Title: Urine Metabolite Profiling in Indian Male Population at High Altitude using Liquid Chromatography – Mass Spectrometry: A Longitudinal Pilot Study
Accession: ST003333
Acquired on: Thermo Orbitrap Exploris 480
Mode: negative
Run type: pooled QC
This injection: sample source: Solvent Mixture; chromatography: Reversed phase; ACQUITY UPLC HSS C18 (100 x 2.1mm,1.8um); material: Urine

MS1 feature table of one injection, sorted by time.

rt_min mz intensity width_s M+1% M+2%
0.10 160.8415 1.7e7 11 - -
0.34 195.8103 2.8e7 16 - -
0.39 197.8073 3.7e7 20 - -
0.54 195.8103 2.9e7 10 - -
0.54 199.8042 1.7e7 29 - -
0.65 386.9379 3.0e7 5 39 36
0.65 402.9153 2.4e7 5 23 27
0.65 288.9354 2.3e7 6 12 16
0.67 272.9580 1.0e8 5 27 29
0.67 158.9780 4.3e7 6 4 14
0.75 135.0294 1.9e7 6 - -
0.80 135.0295 1.9e8 6 4 1
0.80 215.0320 2.1e7 5 5 33
0.82 179.0555 1.3e8 5 7 1
0.82 195.0503 9.2e7 4 7 1
0.82 165.0399 6.0e7 5 5 -
0.82 377.0842 2.8e7 5 16 36
0.82 124.9911 2.3e7 9 - -
0.82 155.0457 1.9e7 4 6 -
0.82 256.0584 1.5e7 5 8 35
0.84 149.0451 1.6e8 4 5 1
0.84 126.0306 2.9e7 5 4 -
0.84 209.0659 2.4e7 4 6 -
0.85 151.0066 5.8e7 6 4 4
0.85 144.0298 2.3e7 5 5 -
0.85 126.0194 1.8e7 4 10 -
0.87 119.0347 1.7e8 12 - -
0.87 173.0085 1.5e8 8 6 1
0.87 192.0224 4.6e7 5 - -
0.88 351.0555 1.5e7 5 13 -
0.90 175.0242 5.7e7 6 6 -
0.90 216.9086 3.6e7 8 - -
0.92 166.0174 8.7e7 4 4 4
0.92 194.9268 5.5e7 6 - -
0.92 149.0453 1.9e7 6 - -
0.93 196.0278 2.2e7 4 - -
0.95 119.0348 1.6e8 3 5 1
0.95 341.0283 4.1e7 5 8 4
0.96 243.0613 1.3e8 5 9 1
0.96 254.9807 4.2e7 9 7 4
0.98 174.0402 4.9e7 4 - -
0.98 145.0138 3.7e7 6 8 -
0.98 224.0226 3.4e7 6 8 4
1.00 111.0086 1.3e8 3 10 1
1.00 355.0340 1.9e7 6 19 -
1.01 310.9679 2.7e7 4 7 6
1.01 405.0270 2.5e7 5 9 -
1.01 147.0295 1.5e7 8 - -
1.03 191.0190 1.4e9 6 7 1
1.03 111.0086 2.4e8 5 5 1
1.05 129.0190 2.1e7 6 - -
1.05 359.0466 1.9e7 5 16 -
1.06 335.0483 9.1e7 5 11 -
1.06 264.9874 4.9e7 7 5 5
1.06 133.0503 2.3e7 5 8 -
1.08 167.0204 2.5e8 6 6 1
1.08 128.0350 4.6e7 3 12 -
1.11 128.0350 1.1e8 6 5 -
1.11 112.9854 7.1e7 3 2 -
1.13 160.0610 3.4e7 6 6 -
1.13 231.0978 2.1e7 5 9 -
1.13 195.0325 2.1e7 4 - -
1.14 191.0190 7.5e8 5 - -
1.14 133.0503 3.1e7 11 - -
1.18 405.0271 2.3e7 5 10 -
1.19 191.0190 8.5e8 4 7 -
1.21 111.0086 1.5e8 5 5 -
1.21 320.0612 6.2e7 6 12 2
1.21 302.0507 4.2e7 6 12 -
1.21 418.0281 3.9e7 5 13 6
1.22 205.0346 1.9e7 4 8 -
1.22 160.0610 1.7e7 9 - -
1.24 189.0399 3.4e7 5 7 -
1.26 129.0190 7.9e7 3 - -
1.26 147.0295 2.8e7 4 - -
1.26 119.0347 2.1e7 9 - -
1.27 173.0085 1.5e8 4 7 2
1.27 285.0605 1.7e7 11 15 -
1.30 173.0085 2.5e8 8 4 1
1.30 129.0190 2.0e8 8 5 1
1.30 174.0118 1.7e7 4 18 -
1.32 249.0065 2.0e7 5 7 4
1.32 119.0347 1.8e7 5 - -
1.37 222.9909 1.5e8 6 7 5
1.37 246.0432 2.8e7 5 9 4
1.37 225.0620 2.5e7 5 9 -
1.37 206.0484 1.7e7 5 10 7
1.39 320.0612 2.1e7 7 14 -
1.39 119.0347 1.8e7 10 - -
1.42 205.0346 7.9e7 4 7 1
1.42 381.0482 6.2e7 6 13 5
1.42 206.0484 2.5e7 4 7 5
1.45 147.0295 3.5e7 4 7 -
1.48 190.9649 4.7e7 5 6 4
1.48 204.9805 3.6e7 6 7 4
1.51 188.0016 1.4e8 5 6 1
1.51 161.0450 7.0e7 10 7 1
1.51 117.0191 3.1e7 23 6 -
1.51 133.0503 1.7e7 13 - -
1.53 192.9805 1.9e8 4 6 5
1.53 103.0399 2.6e7 4 - -
1.55 214.0172 9.7e7 6 9 5
1.58 263.0221 8.9e7 6 9 4
1.58 204.9805 1.7e7 4 - -
1.60 103.0399 2.9e7 4 4 -
1.63 260.0224 3.1e8 11 9 5
1.63 232.0276 9.3e7 6 9 4
1.63 493.0574 4.5e7 5 16 9
1.63 216.0328 1.7e7 6 6 4
1.64 521.0522 4.1e7 9 19 8
1.68 129.0190 3.0e7 12 - -
1.73 144.0662 5.4e7 6 7 -
1.74 319.0659 5.5e7 14 13 2
1.76 188.9856 2.2e8 6 7 5
1.79 215.1029 2.6e8 7 10 1
1.79 328.0441 2.4e7 5 - -
1.81 205.0346 1.1e8 11 7 2
1.84 204.9805 2.8e8 6 7 4
1.85 181.0361 2.7e7 6 9 2
1.85 125.0241 2.1e7 6 8 -
1.87 324.0713 3.2e7 10 15 2
1.89 182.0452 1.5e8 6 9 1
1.89 218.0484 2.4e7 9 9 5
1.89 271.0925 2.0e7 10 12 -
1.89 177.0095 1.7e7 8 6 4
1.89 219.0767 1.6e7 7 12 -
1.90 147.0658 1.8e7 4 - -
1.92 298.0413 4.8e7 10 10 9
1.95 147.0658 3.2e7 6 7 -
2.00 230.1137 4.6e7 8 9 1
2.00 187.1081 2.0e7 6 8 -
2.02 197.0448 3.5e7 11 - -
2.02 216.0869 3.3e7 6 9 1
2.02 129.0190 2.5e7 7 5 1
2.07 180.0520 3.0e7 6 7 -
2.10 177.0221 1.0e8 9 7 5
2.10 125.0241 1.5e7 14 - -
2.13 220.9753 3.8e7 6 7 5
2.13 305.0535 2.5e7 6 12 30
2.16 489.0803 1.8e7 4 20 4
2.18 147.0658 1.6e7 11 - -
2.20 218.9960 7.1e8 7 7 4
2.20 181.0361 1.5e8 6 6 1
2.20 401.0393 6.5e7 5 12 4
2.21 218.0485 1.0e8 7 8 4
2.21 215.1030 2.0e7 4 10 -
2.23 315.0711 2.1e7 8 14 -
2.25 508.1301 3.5e7 5 20 4
2.26 545.1426 2.6e7 6 30 5
2.26 546.0902 1.9e7 6 23 -
2.28 191.0013 1.8e7 6 8 6
2.30 249.0064 3.0e7 8 9 3
2.30 263.0221 1.5e7 7 10 6
2.30 234.9909 1.5e7 12 10 -
2.33 117.0555 2.7e7 7 6 -
2.35 326.0869 5.0e8 12 16 2
2.35 653.1813 4.7e8 9 30 8
2.35 980.2752 2.4e7 9 49 18
2.35 424.0540 2.0e7 12 15 5
2.36 191.0554 7.4e7 8 8 1
2.36 566.1719 2.6e7 7 30 7
2.36 175.0241 1.9e7 11 7 -
2.53 165.0412 4.2e7 6 7 1
2.53 283.0674 4.0e7 6 11 -
2.54 197.8072 2.8e7 20 3 47
2.54 195.8102 2.1e7 20 - -
2.56 264.0537 1.8e7 7 9 4
2.59 187.0242 1.7e7 9 8 1
2.61 188.9856 5.8e7 7 6 4
2.61 220.0641 3.7e7 9 10 5
2.63 197.0673 2.3e7 7 6 -
2.66 245.1133 1.7e7 12 12 -
2.71 218.9960 1.4e8 7 8 5
2.72 296.0990 2.3e7 7 11 1
2.76 381.0118 3.8e7 13 14 4
2.79 246.0068 2.7e8 6 9 5
2.79 298.0414 2.1e7 7 10 8
2.81 165.0412 6.9e7 7 6 1
2.89 220.9753 1.6e7 7 7 5
2.91 204.9804 5.8e8 11 7 5
2.94 193.0612 2.2e7 8 10 -
2.96 359.0541 2.6e7 9 13 4
2.99 161.0814 1.6e7 7 9 -
3.02 168.0296 5.3e7 9 7 1
3.02 161.0813 1.7e7 10 - -
3.04 365.1339 4.1e7 13 18 -
3.04 209.0559 3.4e7 8 10 1
3.07 197.8072 2.9e7 16 - -
3.07 195.8101 2.1e7 16 3 -
3.09 131.0346 3.6e7 9 7 1
3.11 317.0647 1.5e7 8 13 32
3.12 327.0935 1.9e7 8 13 2
3.14 227.9964 1.6e8 8 9 4
3.14 232.9752 1.3e8 8 8 5
3.17 206.9961 1.1e8 9 7 5
3.22 301.0554 3.1e7 11 13 2
3.25 182.0275 5.5e7 8 8 5
3.25 269.0592 3.4e7 8 12 5
3.25 215.1029 1.9e7 8 10 -
3.39 230.0119 1.1e9 16 9 4
3.39 150.0555 3.0e7 16 8 -
3.40 461.0313 6.4e7 13 18 9
3.40 309.9686 2.9e7 13 9 2
3.40 233.0113 1.5e7 15 - -
3.42 692.0506 2.3e7 11 26 13
3.52 197.8072 2.7e7 17 3 48
3.52 195.8101 2.2e7 15 - -
3.54 746.1266 2.3e7 7 32 7
3.54 284.0877 1.9e7 6 13 -
3.61 274.0017 3.0e7 15 10 2
3.64 411.1076 2.0e7 4 16 3
3.66 249.0619 1.7e7 6 11 -
3.67 218.9960 1.3e8 11 8 4
3.67 225.0872 3.8e7 6 11 -
3.67 195.8101 1.7e7 7 - -
3.69 253.0820 3.4e7 6 13 -
3.69 153.0189 1.5e7 6 11 -
3.71 188.9856 3.3e8 17 7 5
3.72 218.1026 5.6e7 5 10 1
3.72 214.0713 1.6e7 6 10 -
3.76 315.0710 2.2e7 7 14 1
3.76 197.8072 1.7e7 7 - -
3.77 279.0976 1.2e8 6 14 1
3.77 559.2025 2.3e7 4 26 6
3.79 195.0516 3.5e7 4 3 -
3.81 204.9804 4.6e7 4 8 5
3.82 343.0657 4.4e7 7 15 2
3.82 194.0451 2.7e7 3 - -
3.89 194.0451 2.8e8 5 10 1
3.89 620.2439 2.5e7 4 31 6
3.89 421.1700 2.3e7 6 21 4
3.92 551.1500 1.9e7 4 31 -
3.94 356.0973 1.4e8 5 17 2
3.94 713.2023 2.8e7 4 31 8
3.97 216.9804 1.6e8 7 8 5
3.97 285.1446 3.4e7 5 14 1
4.00 373.1126 5.3e7 5 19 3
4.00 238.9680 2.2e7 6 6 10
4.00 349.0156 2.1e7 4 10 9
4.02 274.0381 1.8e7 6 11 5
4.04 249.0065 7.1e7 5 9 5
4.05 310.1146 7.3e7 4 13 -
4.07 233.0116 8.0e7 6 9 5
4.07 227.1029 2.1e7 7 11 -
4.09 261.0064 4.0e7 5 10 5
4.09 307.0482 1.7e7 5 13 5
4.10 357.0813 2.2e8 5 16 2
4.10 303.0711 9.3e7 6 14 2
4.10 715.1704 2.9e7 4 33 9
4.12 382.0989 8.7e7 5 16 2
4.12 189.0762 4.6e7 4 8 -
4.12 740.1880 2.4e7 4 32 -
4.12 277.0377 2.3e7 5 11 4
4.14 187.0605 2.5e7 4 8 -
4.14 158.0817 1.9e7 6 8 -
4.17 227.9964 6.9e7 6 9 4
4.17 231.0865 1.9e7 5 14 -
4.19 260.0224 3.1e8 5 10 4
4.19 145.0502 5.2e7 6 7 -
4.20 277.0013 3.2e7 6 10 6
4.20 156.0661 2.5e7 4 7 -
4.20 371.0969 2.2e7 5 14 -
4.20 217.1073 1.6e7 7 10 -
4.22 246.9908 2.9e8 6 9 4
4.22 262.9857 1.3e8 6 9 5
4.24 278.0693 2.1e8 5 11 4
4.24 389.0976 8.7e7 5 19 -
4.25 194.0452 2.1e8 5 10 7
4.25 375.1282 3.3e7 5 15 -
4.25 150.0556 2.6e7 6 8 -
4.25 299.0332 1.9e7 4 - -
4.25 279.0975 1.6e7 5 13 -
4.29 195.0516 1.7e8 4 8 -
4.29 211.0604 2.6e7 4 11 -
4.30 369.0495 3.2e7 4 - -
4.30 253.1184 2.2e7 4 11 -
4.32 242.0119 2.1e7 5 10 5
4.35 158.0817 1.9e7 7 - -
4.37 172.9907 9.3e8 11 6 5
4.37 302.1346 1.8e7 6 10 -
4.37 476.1326 1.6e7 5 20 -
4.39 246.9908 1.2e8 6 8 5
4.40 343.0657 7.2e7 5 14 2
4.40 307.1024 4.4e7 4 12 -
4.40 505.0574 1.7e7 4 16 -
4.42 282.0465 7.9e7 6 10 9
4.42 324.0714 6.8e7 5 16 2
4.42 456.0446 3.4e7 6 18 14
4.42 227.1029 1.6e7 5 - -
4.42 187.0605 1.6e7 4 11 -
4.44 181.0500 3.3e7 5 12 -
4.44 544.0603 2.0e7 4 26 11
4.44 283.1289 2.0e7 6 14 -
4.46 261.0064 4.8e8 5 10 4
4.46 157.0501 9.5e7 5 8 -
4.46 232.9752 2.9e7 9 7 4
4.46 523.0203 2.7e7 4 21 7
4.46 174.9866 2.6e7 12 - -
4.47 339.0642 1.7e7 5 19 4
4.47 873.3437 1.6e7 5 35 10
4.49 230.9960 1.0e8 6 10 5
4.49 242.0120 2.7e7 5 10 5
4.51 274.0381 6.0e7 7 10 5
4.51 229.1185 3.1e7 5 11 -
4.51 246.0068 3.1e7 6 8 4
4.52 216.9804 3.8e7 5 7 4
4.52 259.1290 2.6e7 4 11 -
4.54 324.0713 7.6e7 4 14 -
4.54 224.0556 6.0e7 4 11 -
4.54 231.9913 2.3e7 5 6 5
4.56 181.0500 6.5e7 4 11 -
4.56 370.0765 3.8e7 5 16 17
4.56 187.0605 2.7e7 4 9 -
4.56 121.0292 2.1e7 3 7 -
4.56 561.1375 1.8e7 5 27 -
4.57 299.1238 5.4e8 4 13 1
4.57 599.2550 3.2e7 4 30 -
4.57 473.1217 2.2e7 4 21 3
4.59 354.0817 1.9e7 5 16 -
4.61 227.9964 1.9e7 8 10 5
4.61 342.0817 1.7e7 5 13 -
4.62 285.1446 7.4e7 4 14 1
4.62 357.0814 2.7e7 5 16 -
4.62 222.0763 1.8e7 5 13 -
4.62 270.0068 1.7e7 6 13 5
4.64 249.0065 1.9e7 5 8 -
4.66 218.9961 4.7e8 9 7 5
4.69 230.9960 3.0e7 5 10 -
4.69 748.1561 2.5e7 5 35 7
4.69 256.1181 1.8e7 5 11 -
4.71 204.0295 2.2e7 5 11 -
4.71 228.0869 1.5e7 5 10 -
4.72 261.0065 1.3e8 6 10 4
4.72 230.0120 1.1e8 5 9 4
4.74 181.0500 3.2e7 4 9 -
4.74 137.0604 1.7e7 4 10 -
4.76 119.0170 1.7e7 6 - -
4.76 291.0170 1.7e7 4 11 -
4.77 248.0589 6.7e8 5 10 5
4.77 162.0225 4.1e7 5 5 4
4.79 577.2165 1.9e7 4 26 -
4.81 328.1503 4.9e7 5 16 -
4.82 175.0605 2.0e8 5 3 1
4.82 319.1024 1.6e8 4 14 2
4.82 338.0870 3.8e7 4 16 -
4.84 153.0189 6.1e7 5 8 -
4.84 299.1238 3.0e7 5 14 -
4.84 371.0969 1.7e7 5 18 -
4.85 258.9908 9.7e7 6 10 4
4.87 285.1446 8.6e7 4 17 -
4.87 411.1255 6.0e7 4 16 -
4.87 242.0484 2.4e7 5 9 5
4.89 723.2026 3.1e7 4 34 -
4.89 571.0678 2.4e7 4 23 7
4.89 597.2215 1.5e7 4 - -
4.91 182.0275 2.0e8 5 8 5
4.91 311.0696 1.9e8 5 16 4
4.91 623.1465 1.1e8 4 30 -
4.91 269.0657 1.7e7 5 13 -
4.92 515.0780 6.7e7 4 22 8
4.92 369.0812 6.5e7 4 15 2
4.92 230.9959 5.4e7 4 - -
4.92 681.1583 3.7e7 4 30 9
4.92 326.0869 1.7e7 5 16 -
4.94 203.0012 2.5e8 8 7 1
4.94 305.0326 7.5e7 6 11 4
4.96 144.0451 4.3e7 4 13 -
4.97 230.9960 9.8e7 4 8 4
4.97 188.0346 8.8e7 4 12 -
4.99 172.9907 2.4e7 10 - -
4.99 303.1438 1.5e7 5 16 -
4.99 221.9625 1.5e7 4 - -
5.01 247.0272 1.0e8 4 10 -
5.01 243.0323 4.4e7 4 14 -
5.01 293.0149 1.5e7 4 - -
5.02 178.0503 2.1e9 7 10 1
5.02 134.0608 1.4e8 6 8 -
5.02 275.9995 6.9e7 5 8 10
5.02 379.0326 6.8e7 7 14 4
5.02 357.1078 4.7e7 6 17 -
5.02 375.1282 3.5e7 6 20 -
5.02 347.0970 2.9e7 5 13 -
5.02 301.1281 1.7e7 5 - -
5.04 212.0015 3.0e9 7 9 5
5.04 261.0064 2.3e8 6 10 4
5.04 233.0116 4.7e7 5 8 6
5.04 588.1371 2.3e7 7 29 -
5.04 213.0012 2.1e7 7 - -
5.07 287.0220 3.6e7 6 15 -
5.09 330.0278 8.3e7 5 12 5
5.09 258.9908 4.8e7 6 11 -
5.09 333.1180 4.7e7 5 14 -
5.09 546.1268 3.4e7 5 22 -
5.09 308.0765 2.2e7 5 11 -
5.10 188.0922 2.3e7 5 - -
5.12 425.0103 1.9e7 11 17 9
5.12 355.1021 1.7e7 5 17 10
5.13 260.0224 6.0e7 5 10 5
5.13 516.1174 1.7e7 5 25 -
5.15 454.1273 2.5e7 4 20 -
